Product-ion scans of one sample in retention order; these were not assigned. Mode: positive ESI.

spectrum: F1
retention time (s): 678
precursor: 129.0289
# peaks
{129.0299, 100%} / {112.8401, 3%} / {109.0244, 15%} / {101.0683, 1%} /
{100.9705, 1%} / {100.9323, 22%} / {97.0034, 18%} / {96.9338, 2%} /
{85.0127, 3%} / {84.9599, 4%} / {74.9505, 2%} / {72.9353, 5%} /
{70.9964, 8%}

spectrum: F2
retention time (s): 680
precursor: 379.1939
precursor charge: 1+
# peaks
{379.1962, 100%} / {371.9542, 3%} / {365.1557, 2%} / {365.1411, 3%} /
{350.1844, 5%} / {321.1234, 3%} / {279.7617, 1%} / {262.1257, 5%} /
{259.1125, 1%} / {233.0689, 4%} / {227.1016, 5%} / {189.0447, 3%} /
{177.1127, 4%} / {175.0507, 4%} / {174.0721, 5%} / {161.0628, 1%} /
{89.0587, 4%} / {67.0146, 3%}

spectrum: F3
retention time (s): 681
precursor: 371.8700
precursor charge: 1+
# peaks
{277.0977, 8%} / {233.0692, 9%} / {218.0958, 6%} / {196.0847, 32%} /
{189.0374, 9%} / {177.1108, 9%} / {174.0713, 59%} / {166.0858, 11%} /
{152.0592, 51%} / {145.0706, 7%} / {144.0719, 13%} / {134.0882, 6%} /
{133.0810, 11%} / {131.0570, 55%} / {130.0470, 20%} / {129.0518, 5%} /
{90.0638, 13%} / {89.0595, 100%} / {86.0215, 16%} / {73.0631, 16%} /
{64.0042, 6%} / {58.0415, 6%}

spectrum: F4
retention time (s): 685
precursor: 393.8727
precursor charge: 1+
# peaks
{393.8725, 100%} / {379.1919, 2%} / {351.1507, 1%} / {348.1521, 3%} /
{347.1376, 1%} / {321.1189, 1%} / {306.1462, 2%} / {277.0953, 3%} /
{262.1236, 4%} / {259.0788, 1%} / {240.1075, 2%} / {238.2537, 4%} /
{233.0673, 1%} / {221.1328, 1%} / {218.0957, 3%} / {196.0801, 3%} /
{161.0647, 3%} / {139.0530, 1%} / {133.0846, 8%} / {89.0600, 13%} /
{73.0257, 3%} / {67.0174, 1%}

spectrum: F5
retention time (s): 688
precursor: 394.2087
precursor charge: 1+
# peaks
{394.2087, 100%} / {379.8664, 3%} / {379.1982, 12%} / {321.1223, 6%} /
{306.1708, 2%} / {305.1510, 2%} / {284.1354, 5%} / {277.0916, 3%} /
{262.1207, 4%} / {259.0862, 3%} / {240.1022, 1%} / {233.0680, 8%} /
{219.0805, 3%} / {217.0948, 2%} / {188.0965, 3%} / {174.0700, 3%} /
{166.0825, 3%} / {160.0574, 5%} / {145.0125, 4%} / {133.0850, 5%} /
{89.0600, 7%} / {67.0129, 3%}

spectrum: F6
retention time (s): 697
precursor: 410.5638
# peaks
{404.2477, 26%} / {404.2154, 44%} / {403.9067, 19%} / {402.4875, 34%} /
{395.8986, 23%} / {342.1847, 17%} / {331.1979, 19%} / {298.1625, 43%} /
{293.8272, 26%} / {287.1630, 22%} / {243.1479, 80%} / {232.1273, 100%} /
{213.7847, 30%} / {210.1122, 38%} / {188.1004, 65%} / {177.1090, 35%} /
{168.1013, 30%} / {155.0962, 28%} / {133.0848, 60%} / {102.0699, 34%} /
{89.0578, 70%} / {87.0415, 19%}

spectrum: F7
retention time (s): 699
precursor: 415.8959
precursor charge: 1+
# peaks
{337.1633, 6%} / {321.1192, 8%} / {293.1404, 5%} / {284.1383, 18%} /
{240.1134, 5%} / {218.0964, 14%} / {196.0834, 19%} / {177.1158, 6%} /
{175.0882, 6%} / {174.0721, 7%} / {161.0722, 5%} / {158.0839, 7%} /
{152.0573, 32%} / {144.0736, 10%} / {133.0852, 24%} / {131.0587, 58%} /
{89.0593, 100%} / {87.0448, 14%} / {86.0198, 8%} / {73.0640, 11%} /
{67.0145, 8%} / {64.0083, 10%}

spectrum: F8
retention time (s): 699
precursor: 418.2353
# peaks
{418.2338, 100%} / {403.2202, 1%} / {367.8672, 1%} / {265.1648, 1%} /
{264.1302, 1%} / {210.1191, 3%} / {188.0987, 2%} / {177.1105, 1%} /
{177.0774, 2%} / {155.0955, 1%} / {89.0603, 3%}

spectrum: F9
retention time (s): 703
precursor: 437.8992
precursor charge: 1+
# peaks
{437.8985, 100%} / {423.8823, 2%} / {423.2205, 2%} / {379.1961, 1%} /
{347.1312, 1%} / {284.1392, 1%} / {277.0924, 1%} / {265.1628, 1%} /
{262.1254, 1%} / {189.0413, 1%} / {177.1084, 4%} / {162.0491, 2%} /
{145.0156, 1%} / {134.0865, 1%} / {133.0857, 4%} / {102.0678, 3%} /
{89.0576, 7%} / {80.0546, 1%} / {73.0628, 1%} / {67.0175, 3%}

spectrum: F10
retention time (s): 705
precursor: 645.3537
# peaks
{645.3524, 100%} / {643.2711, 2%} / {643.1114, 2%} / {643.0355, 2%} /
{641.6118, 2%} / {641.0607, 1%} / {637.3590, 1%} / {634.4175, 1%} /
{630.4330, 2%} / {623.3417, 1%} / {615.8526, 1%} / {615.3594, 2%} /
{572.7181, 1%} / {397.2409, 1%} / {393.2105, 1%} / {350.6839, 1%} /
{276.1573, 1%} / {254.1435, 1%} / {199.0975, 1%}

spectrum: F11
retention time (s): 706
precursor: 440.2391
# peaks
{440.2390, 100%} / {434.2198, 1%} / {433.9008, 1%} / {430.2081, 1%} /
{265.1345, 1%} / {243.1200, 1%} / {210.1157, 3%} / {199.0919, 1%} /
{178.1120, 1%} / {177.1132, 1%} / {166.0917, 1%} / {133.0858, 1%} /
{89.0583, 1%}

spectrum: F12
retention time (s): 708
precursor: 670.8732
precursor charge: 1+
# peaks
{670.8753, 100%} / {648.3541, 1%} / {81.0327, 1%}

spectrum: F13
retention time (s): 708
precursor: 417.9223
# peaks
{417.9218, 100%} / {406.2367, 1%} / {389.2302, 1%} / {384.7331, 1%} /
{355.2224, 1%} / {353.2136, 1%} / {309.1876, 1%} / {294.8461, 1%} /
{287.1808, 2%} / {265.1653, 3%} / {243.1555, 3%} / {221.1355, 6%} /
{199.1237, 3%} / {177.1119, 3%} / {155.1023, 1%} / {133.0867, 3%} /
{124.0798, 1%} / {89.0599, 2%} / {87.0392, 1%}

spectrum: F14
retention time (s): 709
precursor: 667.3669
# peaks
{667.3672, 100%} / {665.7468, 2%} / {659.3875, 2%} / {653.8080, 2%} /
{637.8606, 1%} / {637.3687, 1%} / {635.1744, 1%} / {541.2532, 1%} /
{528.4512, 1%} / {397.2387, 1%} / {370.7270, 1%} / {306.1500, 2%} /
{254.1459, 1%} / {248.0643, 1%} / {218.1042, 1%} / {188.1010, 1%} /
{133.0835, 1%} / {89.0572, 1%} / {87.0456, 1%}

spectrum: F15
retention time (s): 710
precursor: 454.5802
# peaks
{449.8716, 39%} / {448.2429, 66%} / {447.9094, 34%} / {440.1804, 56%} /
{436.2737, 31%} / {420.1415, 88%} / {331.1716, 100%} / {288.1815, 97%} /
{276.1516, 41%} / {243.7601, 58%} / {199.0944, 77%} / {133.0896, 37%} /
{117.0911, 77%}

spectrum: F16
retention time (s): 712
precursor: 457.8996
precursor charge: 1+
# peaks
{457.8965, 21%} / {435.2224, 9%} / {422.6811, 13%} / {385.1957, 9%} /
{263.1047, 13%} / {226.0819, 9%} / {215.0608, 12%} / {204.0705, 33%} /
{188.1004, 9%} / {182.0571, 21%} / {177.1101, 28%} / {161.0450, 25%} /
{160.0466, 64%} / {138.0321, 17%} / {135.1030, 14%} / {133.0876, 22%} /
{131.0541, 9%} / {119.0870, 9%} / {89.0597, 100%} / {81.0345, 9%} /
{67.0152, 27%} / {59.0475, 12%}

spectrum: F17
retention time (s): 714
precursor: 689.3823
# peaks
{689.3791, 100%} / {687.5457, 2%} / {684.6071, 1%} / {682.2789, 2%} /
{681.3917, 1%} / {681.0071, 2%} / {661.8179, 1%} / {659.8954, 2%} /
{659.3765, 1%} / {649.8194, 2%} / {645.3563, 1%} / {637.3625, 1%} /
{622.9988, 2%} / {595.5384, 2%} / {501.3016, 1%} / {320.1804, 1%} /
{262.1329, 1%} / {233.0710, 1%} / {188.1023, 1%} / {177.1105, 1%} /
{89.0542, 1%}

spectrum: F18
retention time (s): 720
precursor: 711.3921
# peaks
{711.3917, 100%} / {708.8569, 2%} / {708.5416, 1%} / {702.8928, 1%} /
{685.8875, 2%} / {681.8997, 1%} / {681.3980, 1%} / {652.6288, 2%} /
{645.3358, 1%} / {232.1268, 1%} / {133.0867, 2%}

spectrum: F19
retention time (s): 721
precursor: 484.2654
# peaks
{484.2675, 100%} / {478.2548, 1%} / {477.9238, 1%} / {472.5066, 1%} /
{328.2029, 1%} / {287.1454, 2%} / {239.1444, 1%} / {221.1388, 1%} /
{177.1120, 5%} / {117.0859, 1%} / {111.0406, 2%}

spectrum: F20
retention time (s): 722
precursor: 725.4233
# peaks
{725.4205, 100%} / {717.6960, 1%} / {700.7491, 1%} / {298.1689, 1%} /
{210.1145, 1%} / {177.1080, 1%} / {89.0569, 1%}

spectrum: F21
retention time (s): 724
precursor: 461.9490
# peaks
{461.9487, 100%} / {433.8412, 1%} / {375.2273, 1%} / {331.2032, 1%} /
{324.2014, 1%} / {309.6918, 1%} / {309.1902, 1%} / {287.1787, 2%} /
{273.1523, 1%} / {266.1661, 1%} / {265.1648, 4%} / {244.1486, 1%} /
{243.1523, 4%} / {221.1388, 5%} / {219.1219, 1%} / {199.1242, 2%} /
{177.1122, 4%} / {155.0991, 1%} / {147.1027, 1%} / {133.0863, 2%} /
{124.0814, 2%} / {89.0578, 2%}

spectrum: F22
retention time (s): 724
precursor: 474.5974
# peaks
{471.7473, 9%} / {468.2239, 16%} / {445.2428, 49%} / {263.9153, 27%} /
{233.7907, 100%} / {177.1158, 23%} / {161.1139, 29%} / {133.0899, 11%}

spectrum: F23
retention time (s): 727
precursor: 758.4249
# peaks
{758.4238, 100%} / {756.6313, 1%} / {756.2607, 1%} / {756.1552, 1%} /
{730.3282, 1%}

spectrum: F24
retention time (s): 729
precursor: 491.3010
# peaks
{491.3001, 100%} / {485.2908, 1%} / {419.2552, 1%} / {375.2323, 1%} /
{353.7154, 1%} / {353.2147, 1%} / {331.2055, 1%} / {309.1912, 1%} /
{287.1776, 2%} / {265.1629, 4%} / {243.1502, 3%} / {221.1385, 4%} /
{199.1261, 1%} / {177.1115, 3%} / {155.1006, 1%} / {133.0869, 1%} /
{89.0602, 2%}

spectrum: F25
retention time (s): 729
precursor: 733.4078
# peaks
{733.4045, 100%} / {731.7945, 3%} / {731.3801, 1%} / {731.3096, 3%} /
{730.8973, 3%} / {730.6543, 1%} / {730.5273, 3%} / {730.1709, 1%} /
{729.4428, 3%} / {729.3207, 3%} / {725.9125, 1%} / {725.4139, 1%} /
{722.5068, 1%} / {722.4264, 3%} / {680.6863, 2%} / {638.8964, 1%} /
{587.2034, 1%} / {548.2932, 1%} / {284.1424, 1%} / {133.0863, 1%}

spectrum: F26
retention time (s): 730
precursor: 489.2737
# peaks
{489.2740, 100%} / {484.2757, 2%} / {446.2300, 2%} / {415.8899, 2%} /
{393.2440, 1%} / {277.8112, 1%} / {263.1391, 2%} / {243.1469, 1%} /
{196.0855, 1%} / {177.1064, 1%} / {133.0862, 1%} / {89.0606, 1%}

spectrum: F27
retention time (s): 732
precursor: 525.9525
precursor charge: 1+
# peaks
{525.9498, 100%} / {515.2637, 1%} / {511.6077, 2%} / {511.2704, 2%} /
{332.1778, 1%} / {331.1718, 1%} / {197.0861, 1%} / {188.1024, 1%} /
{177.1092, 2%} / {166.0895, 3%} / {155.0976, 1%} / {133.0840, 9%} /
{102.0690, 1%} / {90.0599, 1%} / {89.0590, 20%} / {87.0419, 3%} /
{80.0544, 2%} / {73.0265, 2%} / {67.0155, 3%}

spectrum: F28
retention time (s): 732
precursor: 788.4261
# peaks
{788.4246, 100%} / {786.5106, 3%} / {786.4366, 3%} / {786.3751, 2%} /
{786.2814, 2%} / {786.2382, 2%} / {786.0698, 2%} / {785.5403, 1%} /
{785.4408, 3%} / {785.2975, 3%} / {785.0241, 2%} / {784.2861, 2%} /
{783.9788, 2%} / {783.5081, 2%} / {781.5571, 2%} / {767.9470, 1%} /
{766.4150, 2%} / {758.9600, 5%} / {758.4613, 9%} / {741.6920, 2%} /
{715.8538, 2%} / {359.2492, 1%}

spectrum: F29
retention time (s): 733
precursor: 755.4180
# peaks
{755.4169, 100%} / {753.3087, 3%} / {752.6933, 3%} / {751.6489, 1%} /
{751.2036, 2%} / {751.1644, 3%} / {747.6172, 1%} / {747.5104, 3%} /
{725.9056, 1%} / {725.4252, 2%} / {658.8710, 1%} / {567.1816, 1%} /
{441.2597, 1%} / {231.1176, 1%} / {131.0877, 1%} / {90.0628, 1%} /
{87.0419, 1%}

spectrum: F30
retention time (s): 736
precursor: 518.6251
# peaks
{518.6250, 100%} / {505.1635, 1%} / {504.2740, 1%} / {472.1207, 1%} /
{469.7141, 1%} / {453.9201, 1%} / {447.1609, 2%} / {366.2182, 1%} /
{328.1692, 1%} / {296.1836, 1%} / {277.8071, 2%} / {262.1253, 3%} /
{254.1468, 1%} / {233.7928, 1%} / {232.1253, 1%} / {219.1180, 1%} /
{177.1129, 2%} / {133.0831, 2%} / {130.0460, 1%} / {89.0580, 1%}

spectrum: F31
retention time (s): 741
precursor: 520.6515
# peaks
{520.6509, 100%} / {507.3008, 1%} / {485.2975, 1%} / {434.4772, 1%} /
{419.2520, 1%} / {397.2403, 1%} / {353.2186, 1%} / {347.8717, 1%} /
{331.2047, 1%} / {309.1902, 1%} / {287.6811, 1%} / {287.1751, 2%} /
{265.1668, 2%} / {243.1529, 2%} / {221.1378, 3%} / {199.1240, 3%} /
{178.1178, 1%} / {177.1121, 1%} / {155.0998, 1%} / {133.0865, 2%} /
{124.0811, 1%} / {89.0603, 2%}

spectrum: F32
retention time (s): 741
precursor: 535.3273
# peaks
{535.3261, 100%} / {506.3074, 1%} / {499.9586, 1%} / {441.2668, 1%} /
{419.2540, 1%} / {375.2260, 1%} / {331.2071, 1%} / {309.6907, 1%} /
{309.1889, 1%} / {287.1751, 1%} / {265.1648, 2%} / {243.1517, 2%} /
{221.1385, 4%} / {199.1266, 2%} / {177.1119, 3%} / {133.0850, 2%} /
{89.0598, 1%}

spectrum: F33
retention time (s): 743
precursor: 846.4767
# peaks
{846.4766, 100%} / {814.9556, 1%} / {809.1157, 1%} / {685.1206, 1%}

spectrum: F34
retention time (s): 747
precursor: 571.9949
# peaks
{571.9988, 100%} / {566.3128, 1%} / {565.6350, 1%} / {557.9577, 1%} /
{557.2835, 1%} / {463.7778, 1%} / {397.2438, 1%} / {345.8734, 1%} /
{331.1883, 1%} / {320.1779, 1%} / {301.8121, 1%} / {299.8419, 1%} /
{277.1526, 1%} / {243.1496, 1%} / {221.1398, 3%} / {210.1193, 1%} /
{177.1134, 2%} / {155.0956, 1%} / {144.0732, 1%} / {133.0836, 1%}

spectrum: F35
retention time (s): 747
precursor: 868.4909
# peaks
{868.4899, 100%} / {775.3613, 1%}

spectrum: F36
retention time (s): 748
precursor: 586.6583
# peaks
{586.6583, 100%} / {584.3134, 1%} / {583.8283, 1%} / {580.3312, 2%} /
{579.9952, 1%} / {571.9741, 1%} / {571.2981, 1%} / {567.0019, 1%} /
{439.9266, 1%} / {305.1155, 1%} / {235.7878, 1%} / {189.0470, 1%} /
{73.0641, 1%}

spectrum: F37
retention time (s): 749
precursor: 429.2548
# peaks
{429.2548, 100%} / {424.5092, 4%} / {424.2633, 5%} / {424.0100, 5%} /
{380.9799, 2%} / {375.2170, 2%} / {360.8827, 2%} / {347.7146, 2%} /
{331.1953, 2%} / {302.1724, 2%} / {301.8349, 2%} / {265.1609, 2%} /
{257.8142, 2%} / {254.1432, 1%} / {243.1480, 3%} / {232.1274, 1%} /
{209.1107, 1%} / {199.1277, 2%} / {191.1244, 2%} / {177.1117, 7%} /
{133.0827, 2%} / {89.0570, 2%}

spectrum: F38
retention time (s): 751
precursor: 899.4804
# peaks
{899.4855, 100%} / {897.7238, 1%} / {897.0071, 3%} / {895.2060, 3%} /
{890.6829, 1%} / {890.5060, 1%} / {886.8806, 2%} / {881.4306, 2%} /
{877.4916, 1%} / {876.9650, 4%} / {876.4713, 8%} / {871.2416, 3%} /
{869.6870, 2%} / {869.5274, 1%} / {869.0242, 1%} / {537.2665, 1%} /
{235.1456, 1%} / {108.0792, 1%}

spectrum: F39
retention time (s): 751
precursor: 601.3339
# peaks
{601.3334, 100%} / {595.6520, 1%} / {594.9963, 1%} / {594.6509, 1%} /
{594.2888, 1%} / {593.9783, 1%} / {593.0343, 1%} / {586.9764, 1%} /
{569.0267, 1%} / {536.2972, 1%} / {392.1980, 1%} / {222.1369, 1%} /
{188.1027, 1%}

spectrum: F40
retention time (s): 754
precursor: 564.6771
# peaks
{564.6762, 100%} / {557.5845, 1%} / {529.3177, 1%} / {485.2937, 1%} /
{441.2674, 1%} / {376.2316, 1%} / {353.2176, 1%} / {323.8692, 1%} /
{309.1911, 1%} / {287.1791, 2%} / {265.1656, 2%} / {243.1486, 2%} /
{221.1380, 3%} / {199.1426, 1%} / {199.1276, 2%} / {177.1130, 2%} /
{133.0872, 1%} / {89.0603, 1%} / {87.0446, 1%}

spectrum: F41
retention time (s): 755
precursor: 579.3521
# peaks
{579.3516, 100%} / {574.2662, 1%} / {574.0110, 1%} / {573.6748, 1%} /
{529.3145, 1%} / {507.2890, 1%} / {463.7827, 1%} / {397.2421, 1%} /
{353.2198, 1%} / {309.1883, 1%} / {287.1793, 1%} / {279.8344, 1%} /
{265.1667, 3%} / {243.1500, 2%} / {221.1376, 2%} / {199.1274, 1%} /
{190.1214, 1%} / {177.1119, 1%} / {155.1005, 1%} / {133.0844, 1%} /
{89.0566, 1%} / {73.0653, 1%}

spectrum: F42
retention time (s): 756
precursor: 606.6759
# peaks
{606.6747, 100%} / {602.2009, 2%} / {594.3418, 1%} / {587.3920, 1%} /
{587.3436, 2%} / {587.0154, 3%} / {586.6783, 6%} / {577.6689, 1%} /
{572.8714, 1%} / {571.3347, 1%} / {569.3660, 1%} / {542.3103, 1%} /
{534.8121, 1%} / {408.2343, 1%} / {380.1888, 1%} / {353.2046, 1%} /
{317.2006, 1%} / {290.1342, 1%} / {262.1274, 1%} / {209.1053, 1%} /
{199.1227, 2%} / {133.0825, 1%}

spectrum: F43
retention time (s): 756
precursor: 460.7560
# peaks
{460.7563, 100%} / {457.2581, 5%} / {457.0201, 6%} / {456.7774, 5%} /
{455.7510, 1%} / {455.2326, 2%} / {451.7592, 2%} / {446.0107, 2%} /
{445.7666, 2%} / {415.2506, 1%} / {397.2357, 1%} / {384.7614, 2%} /
{358.8906, 1%} / {358.7061, 1%} / {346.9355, 1%} / {346.1872, 1%} /
{320.1964, 1%} / {301.8322, 1%} / {274.1410, 2%} / {219.1214, 1%} /
{204.7708, 2%} / {103.0729, 2%}

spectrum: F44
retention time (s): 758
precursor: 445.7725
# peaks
{445.7722, 100%} / {435.2585, 1%} / {435.0147, 2%} / {323.8667, 4%} /
{320.1887, 1%} / {309.7256, 1%} / {309.1912, 7%} / {295.1958, 2%} /
{279.8358, 2%} / {265.1660, 6%} / {243.1500, 6%} / {221.1369, 6%} /
{199.1258, 5%} / {190.1244, 2%} / {177.1105, 4%} / {155.0967, 2%} /
{146.0973, 2%} / {133.0865, 3%} / {102.0647, 1%} / {89.0597, 4%} /
{73.0261, 2%} / {58.0393, 1%}

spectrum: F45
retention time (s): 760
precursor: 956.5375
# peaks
{956.5418, 100%} / {956.3710, 1%} / {956.3164, 1%} / {956.1578, 1%} /
{956.0380, 4%} / {955.6068, 1%}

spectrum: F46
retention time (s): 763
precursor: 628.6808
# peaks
{628.6798, 100%} / {625.8020, 1%} / {625.7059, 2%} / {623.7173, 1%} /
{623.3621, 3%} / {614.7151, 1%} / {609.3693, 1%} / {609.0322, 2%} /
{520.6432, 1%} / {188.1005, 1%} / {166.0901, 2%} / {133.0843, 3%} /
{89.0589, 1%}

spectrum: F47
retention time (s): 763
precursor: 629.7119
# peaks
{629.7103, 100%} / {626.0185, 3%} / {624.0124, 3%} / {623.6801, 2%} /
{623.3539, 2%} / {609.6913, 2%} / {609.3738, 3%} / {609.3412, 2%} /
{565.9959, 2%} / {539.9778, 3%} / {520.6607, 2%} / {339.7186, 2%} /
{287.1742, 2%} / {254.1441, 3%} / {252.1657, 2%} / {243.1492, 2%} /
{232.1282, 3%} / {199.1234, 3%} / {177.1101, 5%} / {124.0791, 2%} /
{89.0585, 9%} / {87.0425, 2%}

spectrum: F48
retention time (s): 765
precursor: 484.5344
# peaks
{484.5376, 100%} / {480.7469, 1%} / {479.5285, 1%} / {451.9187, 1%} /
{441.2616, 1%} / {390.2298, 1%} / {375.2210, 1%} / {346.2083, 1%} /
{345.8722, 2%} / {332.1655, 1%} / {331.1878, 2%} / {325.9477, 1%} /
{316.8513, 1%} / {303.9200, 1%} / {302.1783, 1%} / {243.1489, 2%} /
{221.1381, 3%} / {199.1231, 2%} / {188.1057, 1%} / {177.1110, 2%} /
{168.1059, 1%} / {89.0588, 2%}

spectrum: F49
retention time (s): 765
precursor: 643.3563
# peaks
{643.3535, 100%} / {640.8934, 2%} / {638.3946, 1%} / {638.0327, 2%} /
{624.3880, 1%} / {624.0352, 1%} / {623.6892, 2%} / {623.3694, 2%} /
{602.3359, 1%} / {588.8979, 1%} / {547.9244, 2%} / {530.9474, 1%} /
{480.2497, 1%} / {402.1991, 1%} / {265.1627, 2%} / {221.1344, 1%} /
{177.1097, 3%} / {60.0797, 2%}

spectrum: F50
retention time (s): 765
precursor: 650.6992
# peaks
{650.6949, 100%} / {644.6746, 3%} / {640.6948, 3%} / {636.0088, 4%} /
{634.6611, 1%} / {631.0433, 3%} / {630.7101, 4%} / {606.8455, 2%} /
{372.1985, 1%} / {371.7284, 1%} / {262.1245, 1%} / {261.0916, 1%} /
{232.1291, 1%} / {221.1337, 2%} / {133.0864, 2%} / {89.0600, 1%} /
{89.0090, 1%}

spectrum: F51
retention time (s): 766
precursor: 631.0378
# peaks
{631.0376, 100%} / {616.6885, 1%} / {616.0011, 1%} / {580.6761, 1%} /
{541.8807, 1%} / {463.2821, 1%} / {419.2373, 1%} / {408.2351, 1%} /
{320.1803, 1%} / {309.1900, 1%} / {276.1541, 1%} / {265.1630, 1%} /
{232.1294, 1%} / {221.1383, 4%} / {214.1172, 1%} / {210.1164, 2%} /
{166.0866, 1%} / {161.1163, 1%} / {155.1020, 1%} / {133.0864, 1%} /
{113.0582, 1%} / {73.0627, 1%}

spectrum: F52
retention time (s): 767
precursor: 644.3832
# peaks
{644.3842, 100%} / {642.1614, 3%} / {641.2106, 2%} / {638.6896, 2%} /
{638.6157, 3%} / {638.3820, 1%} / {633.3640, 3%} / {624.0408, 2%} /
{589.1024, 3%} / {504.7966, 2%} / {420.2515, 1%} / {309.1811, 2%} /
{262.1234, 2%} / {243.1520, 1%} / {221.1377, 3%} / {219.1218, 1%} /
{155.0982, 5%} / {144.0763, 1%} / {133.0863, 6%} / {117.0906, 1%} /
{89.0603, 5%}

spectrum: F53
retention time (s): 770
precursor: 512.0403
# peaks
{512.0445, 100%} / {507.2991, 1%} / {507.0520, 2%} / {507.0269, 2%} /
{506.5408, 1%} / {501.2927, 1%} / {500.7924, 1%} / {500.7567, 1%} /
{500.0286, 1%} / {493.6804, 1%} / {456.2750, 1%} / {287.1702, 2%} /
{254.1425, 2%} / {221.1390, 1%} / {193.1057, 1%} / {190.0975, 1%} /
{188.1041, 1%} / {155.0840, 1%} / {146.0978, 2%} / {144.0723, 1%} /
{134.0837, 1%} / {89.0598, 1%}

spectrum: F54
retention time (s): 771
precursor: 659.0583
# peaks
{659.0607, 100%} / {657.1857, 4%} / {656.9152, 3%} / {656.0302, 4%} /
{655.4346, 4%} / {653.5888, 4%} / {653.0406, 3%} / {652.7070, 7%} /
{651.8282, 4%} / {648.0302, 3%} / {647.3915, 4%} / {638.7020, 2%} /
{634.1716, 2%} / {629.7224, 2%} / {562.5800, 2%} / {535.0040, 3%} /
{446.9386, 2%} / {397.7475, 3%} / {298.1629, 3%} / {221.1332, 3%} /
{188.1068, 3%} / {133.0852, 3%}

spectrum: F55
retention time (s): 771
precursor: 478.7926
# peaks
{478.7925, 100%} / {455.9413, 2%} / {450.2681, 1%} / {441.7738, 2%} /
{412.9229, 2%} / {367.8932, 2%} / {353.2137, 3%} / {323.8634, 5%} /
{309.1844, 2%} / {295.1791, 2%} / {294.8523, 2%} / {279.8395, 5%} /
{265.8330, 2%} / {265.1649, 1%} / {243.1468, 2%} / {221.1403, 9%} /
{178.1149, 1%} / {177.1100, 2%} / {146.0896, 1%} / {102.0682, 3%} /
{89.0591, 2%} / {80.0535, 2%}

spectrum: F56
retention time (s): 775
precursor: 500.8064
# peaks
{500.8060, 100%} / {485.2965, 1%} / {456.2777, 1%} / {441.2690, 3%} /
{439.2539, 1%} / {397.2478, 2%} / {375.2286, 1%} / {367.8929, 2%} /
{353.2175, 5%} / {294.8501, 1%} / {287.1753, 4%} / {280.1690, 1%} /
{279.8397, 1%} / {244.1532, 1%} / {243.1515, 4%} / {221.1385, 6%} /
{199.2528, 2%} / {199.1245, 3%} / {177.1118, 3%} / {155.0950, 1%} /
{73.0662, 1%} / {73.0274, 1%}

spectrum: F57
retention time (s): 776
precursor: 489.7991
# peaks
{489.7992, 100%} / {482.7760, 3%} / {481.2198, 2%} / {480.8184, 4%} /
{478.2574, 1%} / {477.2837, 1%} / {459.2711, 2%} / {456.2831, 2%} /
{441.2618, 3%} / {371.2249, 2%} / {338.8734, 3%} / {331.7025, 3%} /
{309.1919, 3%} / {265.1632, 4%} / {265.1374, 3%} / {243.1515, 7%} /
{221.1379, 8%} / {168.1055, 2%} / {155.1019, 3%} / {133.0863, 3%} /
{124.0820, 2%} / {73.0639, 2%}

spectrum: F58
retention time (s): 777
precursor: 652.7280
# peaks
{652.7271, 100%} / {651.0620, 2%} / {650.5395, 4%} / {650.4880, 1%} /
{650.4047, 6%} / {649.8743, 2%} / {649.0916, 2%} / {648.9886, 3%} /
{645.8691, 4%} / {643.7297, 2%} / {637.3527, 1%} / {634.3049, 2%} /
{632.6933, 3%} / {595.8599, 2%} / {595.3504, 1%} / {552.3321, 2%} /
{529.3183, 1%} / {526.7313, 4%} / {221.1327, 1%} / {199.1243, 2%} /
{177.1057, 1%} / {124.0782, 2%}

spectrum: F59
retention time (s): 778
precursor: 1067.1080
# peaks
{1067.1079, 100%} / {1065.4089, 1%}

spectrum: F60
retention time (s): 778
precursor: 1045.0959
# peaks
{1045.0952, 100%} / {1041.0361, 1%} / {208.0554, 1%}

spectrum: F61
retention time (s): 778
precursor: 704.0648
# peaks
{704.0647, 100%} / {700.0825, 2%} / {697.7663, 2%} / {697.3828, 2%} /
{690.0521, 1%} / {689.7142, 1%} / {686.6684, 1%} / {683.0533, 1%} /
{660.7385, 1%} / {657.9603, 2%} / {73.0283, 1%}

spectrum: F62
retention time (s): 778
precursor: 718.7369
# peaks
{718.7372, 100%} / {716.8973, 1%} / {716.6450, 1%} / {716.4859, 1%} /
{716.3232, 1%} / {714.2933, 2%} / {711.7342, 1%} / {710.8937, 1%} /
{707.1986, 1%} / {704.6058, 1%} / {650.6360, 1%} / {484.2270, 1%} /
{419.0359, 1%} / {285.1273, 1%}

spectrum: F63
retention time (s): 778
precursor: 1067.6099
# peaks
{1067.6105, 100%} / {607.8558, 1%}

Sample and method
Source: Mus musculus
Acquired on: 6545 Q-TOF LC/MS
Preparation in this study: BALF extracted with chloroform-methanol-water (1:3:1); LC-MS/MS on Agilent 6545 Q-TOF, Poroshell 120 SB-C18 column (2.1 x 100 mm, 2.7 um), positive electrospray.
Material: bronchoalveolar lavage fluid
Extract: chloroform-methanol-water (1:3:1)
Health: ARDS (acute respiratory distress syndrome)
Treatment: IL-4 engineered extracellular vesicles
Latitude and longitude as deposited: 40.00 N, 83.02 W
Project: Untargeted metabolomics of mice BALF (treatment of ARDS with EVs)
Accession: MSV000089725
